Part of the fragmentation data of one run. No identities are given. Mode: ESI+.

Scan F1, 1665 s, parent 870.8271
m/z 184.0534 [26] 267.2058 [54] 490.0584 [21] 499.4661 [29] 509.5222 [22] 541.4071 [35] 545.1654 [14] 577.7122 [75] 614.7797 [17] 698.4924 [27] 717.4763 [37] 743.8571 [12] 802.1228 [17] 804.7278 [40] 810.5729 [40] 811.3698 [19] 812.7080 [18] 813.4781 [22] 824.8326 [31] 827.2048 [49] 851.7817 [33] 853.4951 [100].

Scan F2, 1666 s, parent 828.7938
m/z 523.5034 [14] 545.5048 [8] 546.5211 [3] 568.7704 [3] 569.8331 [100] 571.5004 [16] 572.4925 [7] 573.4963 [3] 599.5159 [10] 600.5038 [4] 811.7121 [2].

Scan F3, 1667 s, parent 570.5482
m/z 121.1272 [4] 123.1562 [6] 135.1096 [11] 137.1155 [5] 149.1152 [8] 153.1396 [3] 158.1970 [5] 225.1881 [58] 254.3077 [22] 271.2812 [10] 272.3079 [100] 283.2732 [2] 299.3019 [14] 496.5851 [10].

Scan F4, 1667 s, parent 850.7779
m/z 549.5859 [39] 550.5717 [100] 551.5669 [61] 575.5971 [22] 576.6160 [57] 577.6237 [62] 578.6119 [65] 579.6021 [40] 603.6517 [5] 604.6582 [22] 605.6100 [17] 832.0038 [3] 832.8749 [30] 833.8281 [21].

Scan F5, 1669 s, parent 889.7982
m/z 95.0495 [37] 99.9955 [25] 119.8996 [21] 134.9349 [25] 184.0743 [41] 229.1347 [21] 241.7674 [22] 293.0333 [22] 298.8114 [22] 307.3608 [23] 339.3388 [47] 368.9508 [22] 377.8060 [23] 382.9415 [24] 434.4171 [23] 438.0950 [21] 472.7788 [22] 475.8474 [22] 533.0997 [31] 613.2315 [24] 633.5436 [100] 698.2785 [34].

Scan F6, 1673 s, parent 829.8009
m/z 523.5133 [14] 524.5161 [21] 569.8030 [3] 570.6419 [51] 571.5977 [100] 572.5102 [7] 573.5200 [7] 574.5292 [3] 575.5151 [2] 601.5468 [2] 813.8368 [5].

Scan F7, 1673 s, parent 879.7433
m/z 571.4979 [5] 573.5415 [2] 575.5205 [11] 577.5865 [7] 595.5175 [5] 597.5226 [100] 598.5507 [2] 599.5248 [49] 601.5266 [6] 603.6516 [4] 623.5247 [67] 625.5419 [34] 651.5727 [3] 879.7496 [100].

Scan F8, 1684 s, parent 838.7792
m/z 536.6049 [8] 537.5964 [16] 538.5826 [39] 539.5562 [28] 550.5597 [16] 551.5980 [29] 552.6102 [32] 553.5739 [30] 563.6229 [30] 564.5800 [100] 565.5809 [99] 566.5743 [12] 567.6126 [13] 577.6236 [9] 578.5898 [33] 579.5991 [33] 583.6731 [6] 592.6283 [12] 593.6500 [14] 778.8229 [5] 820.6105 [8] 821.8142 [13].

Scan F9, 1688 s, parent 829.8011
m/z 523.5033 [24] 545.4972 [7] 551.5175 [7] 552.7164 [3] 559.4847 [6] 569.6602 [5] 570.5882 [100] 571.4620 [3] 573.4505 [42] 574.5413 [12] 577.4949 [2] 587.5235 [6] 588.5613 [3] 601.5776 [6] 602.6329 [2] 812.8794 [4].

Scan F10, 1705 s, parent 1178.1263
m/z 130.9038 [5] 131.0153 [5] 131.1267 [1] 840.8270 [1] 1160.1140 [1] 1178.1284 [100].

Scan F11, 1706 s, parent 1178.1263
m/z 605.7997 [13] 841.0012 [79] 842.0025 [27] 914.0827 [13] 1160.3425 [100] 1161.3260 [100] 1162.3486 [17].

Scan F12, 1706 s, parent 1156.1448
m/z 268.3010 [8] 338.3067 [21] 339.3099 [3] 605.6005 [100] 606.6036 [30] 1156.1436 [3].

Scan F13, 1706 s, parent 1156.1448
m/z 268.3217 [5] 338.3461 [13] 605.6172 [100] 606.3066 [75] 1138.1287 [10].

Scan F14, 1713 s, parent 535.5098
m/z 113.1487 [18] 121.1373 [12] 123.0933 [26] 127.1260 [29] 135.1351 [23] 137.1462 [10] 149.1190 [20] 155.1610 [29] 169.1902 [18] 177.1250 [10] 219.1766 [16] 237.1294 [41] 253.2946 [9] 263.3058 [74] 281.3086 [100] 289.3623 [38] 293.3634 [10] 295.2658 [61] 307.2914 [44] 461.5289 [8] 477.1965 [8] 517.5903 [9].

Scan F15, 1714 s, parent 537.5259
m/z 99.1286 [14] 113.1147 [13] 123.1003 [13] 127.1468 [23] 137.0290 [7] 141.1327 [22] 151.1490 [7] 155.1444 [27] 169.1443 [22] 179.1858 [5] 183.0858 [6] 225.2211 [37] 257.2070 [5] 263.3322 [28] 280.1554 [8] 281.2520 [100] 282.2405 [13] 297.2819 [32] 299.3539 [8] 504.2210 [9] 519.5724 [10] 520.3391 [7].

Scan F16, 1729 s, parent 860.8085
m/z 91.0673 [27] 184.0729 [39] 198.1866 [55] 260.1582 [25] 323.9559 [24] 348.0647 [29] 371.0356 [30] 431.7349 [24] 482.1467 [24] 483.0070 [27] 552.5042 [54] 553.5135 [59] 574.4915 [55] 575.4963 [69] 580.5369 [57] 581.5475 [100] 582.5496 [27] 602.5196 [85] 603.5219 [90] 685.6944 [25] 802.7499 [48] 823.6069 [26].

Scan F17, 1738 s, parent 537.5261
m/z 99.1351 [16] 125.0924 [7] 136.9586 [9] 139.1382 [4] 151.1345 [5] 155.1377 [23] 183.2130 [9] 211.1979 [3] 221.0475 [3] 225.2209 [31] 239.2729 [25] 279.3056 [2] 280.2411 [4] 281.3303 [100] 297.3394 [39] 504.2379 [3] 519.8699 [10].

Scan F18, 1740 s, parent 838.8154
m/z 537.6557 [22] 538.6694 [33] 539.6406 [19] 551.6468 [29] 557.6369 [7] 563.7283 [18] 564.6497 [81] 565.5821 [100] 566.5724 [11] 567.6790 [6] 577.7687 [5] 578.6487 [10] 579.4977 [7] 585.6035 [10] 591.8596 [5] 593.5715 [14] 761.6224 [12] 779.5083 [14] 780.3353 [8] 791.6575 [10] 821.0817 [17] 821.8881 [15].

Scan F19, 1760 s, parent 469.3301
m/z 201.0757 [2] 284.2054 [2] 315.2893 [3] 329.2059 [100] 371.3353 [2] 387.1661 [7] 408.7366 [5] 409.4638 [5] 410.3879 [4] 411.3388 [11] 427.9417 [3] 437.4494 [2] 451.4646 [8] 452.4317 [5].

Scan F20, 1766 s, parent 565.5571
m/z 127.1532 [24] 165.2086 [5] 179.2001 [3] 183.2116 [29] 197.1696 [26] 221.1902 [3] 234.2541 [2] 239.2560 [20] 253.2928 [50] 281.3255 [54] 282.8016 [2] 291.3333 [68] 297.3592 [43] 309.3358 [100] 325.3582 [15] 435.5076 [4] 546.6647 [2] 547.4586 [6] 548.4079 [2].

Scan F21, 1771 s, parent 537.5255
m/z 99.0331 [5] 113.1298 [16] 127.0656 [5] 137.0947 [4] 141.1748 [6] 154.9766 [10] 169.1701 [13] 225.1730 [15] 239.2495 [7] 263.2739 [16] 280.2239 [6] 281.2418 [100] 282.2349 [24] 297.3186 [14] 452.9811 [6] 469.2697 [7] 479.1940 [6] 493.2680 [5] 504.1864 [14] 518.9604 [9] 519.5863 [25] 520.1995 [24].

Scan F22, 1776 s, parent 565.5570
m/z 127.0540 [9] 155.1115 [7] 169.1651 [14] 179.2101 [5] 183.2060 [12] 197.1639 [7] 225.2454 [4] 239.2650 [13] 253.2859 [24] 267.2691 [5] 281.2584 [66] 291.3264 [11] 297.3430 [12] 299.3206 [19] 309.2571 [100] 310.2946 [11] 327.2806 [18] 483.3168 [10] 505.3805 [6] 507.2322 [8] 547.4924 [27] 548.4817 [14].

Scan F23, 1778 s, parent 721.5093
m/z 184.0957 [97] 364.4466 [64] 367.4197 [14] 380.3158 [21] 397.3547 [33] 419.4971 [15] 429.3209 [20] 437.3067 [14] 465.3452 [21] 550.6113 [14] 597.6174 [39] 619.2847 [23] 635.3935 [14] 639.2526 [51] 653.2587 [46] 661.4806 [44] 663.6145 [100] 679.6982 [17] 683.9653 [16] 695.5740 [21] 702.8997 [67] 703.8408 [39].

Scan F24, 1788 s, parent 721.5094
m/z 184.1152 [100] 185.1039 [26] 338.4207 [21] 364.3896 [50] 365.3195 [22] 397.4279 [29] 437.3025 [38] 475.3305 [21] 509.3920 [30] 558.1300 [26] 579.6797 [24] 581.1158 [29] 597.4609 [35] 636.6746 [27] 639.2454 [59] 651.2258 [22] 661.5927 [59] 663.5361 [86] 664.4432 [20] 685.5855 [22] 703.1852 [97] 704.0581 [32].

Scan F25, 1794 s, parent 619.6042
m/z 137.1458 [25] 149.1316 [33] 151.1386 [32] 155.1543 [38] 165.1501 [23] 169.2043 [29] 183.2126 [34] 197.1567 [23] 281.1292 [45] 289.3105 [20] 293.3397 [40] 307.3645 [36] 309.3221 [100] 323.3581 [29] 337.3213 [41] 351.4234 [50] 363.3935 [71] 379.3974 [22] 479.3685 [24] 537.1360 [22] 601.7692 [72] 602.7169 [24].

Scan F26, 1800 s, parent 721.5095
m/z 184.1638 [61] 335.3326 [20] 338.3437 [23] 364.2720 [45] 438.2010 [22] 454.1677 [25] 490.4790 [24] 501.4379 [21] 526.4394 [22] 557.4885 [25] 601.3796 [25] 623.5224 [22] 636.3046 [25] 638.8359 [21] 639.7737 [41] 652.9721 [65] 660.5450 [19] 661.5268 [30] 663.5605 [63] 685.6171 [22] 702.8069 [58] 703.7349 [100].

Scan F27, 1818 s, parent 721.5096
m/z 171.0610 [23] 184.0680 [100] 291.2505 [29] 338.3872 [22] 364.4511 [22] 366.2967 [24] 397.3460 [65] 537.5170 [28] 557.0526 [34] 571.2154 [47] 597.5260 [45] 601.7873 [26] 625.3261 [22] 631.1185 [27] 639.2879 [68] 645.6469 [24] 647.5112 [22] 653.1917 [40] 661.7116 [56] 663.3112 [94] 679.1588 [22] 703.6747 [81].

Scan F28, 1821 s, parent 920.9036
m/z 416.0728 [28] 421.4156 [30] 605.5381 [51] 636.5394 [37] 653.0895 [29] 658.3545 [27] 668.4702 [100] 747.5460 [28] 778.9770 [50] 781.2787 [55] 788.7755 [42] 813.0235 [27] 838.9469 [75] 858.8519 [28] 860.7391 [55] 861.9250 [31] 863.1592 [72] 863.8699 [40] 875.7115 [32] 877.0167 [29] 903.0619 [62] 903.9563 [94].

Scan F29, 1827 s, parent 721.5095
m/z 184.1348 [60] 185.0789 [21] 372.1623 [16] 388.1265 [20] 437.4224 [23] 445.1683 [20] 561.8638 [22] 568.5361 [17] 580.9297 [21] 587.5008 [24] 590.4043 [17] 595.5131 [28] 609.2491 [17] 623.4721 [16] 639.1380 [38] 639.8873 [32] 653.3226 [39] 661.2617 [45] 662.7060 [18] 663.5035 [47] 703.1255 [100] 704.0250 [25].

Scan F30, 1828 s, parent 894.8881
m/z 341.4020 [20] 342.3478 [14] 606.8987 [8] 607.9105 [33] 608.7410 [42] 612.7387 [8] 635.8411 [9] 730.9490 [7] 745.1638 [6] 758.8925 [7] 778.5430 [6] 809.6339 [13] 810.7858 [10] 812.6536 [13] 813.6188 [13] 826.8116 [10] 827.6540 [7] 835.9579 [10] 836.8585 [13] 877.2363 [10] 885.3882 [8] 894.8811 [100].

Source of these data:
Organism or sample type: Homo sapiens
Mass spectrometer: LTQ Orbitrap Velos
Strain: HEK293T
Treatment: viral protein M plasmid
Material: cells
Time: 48 h
Dataset: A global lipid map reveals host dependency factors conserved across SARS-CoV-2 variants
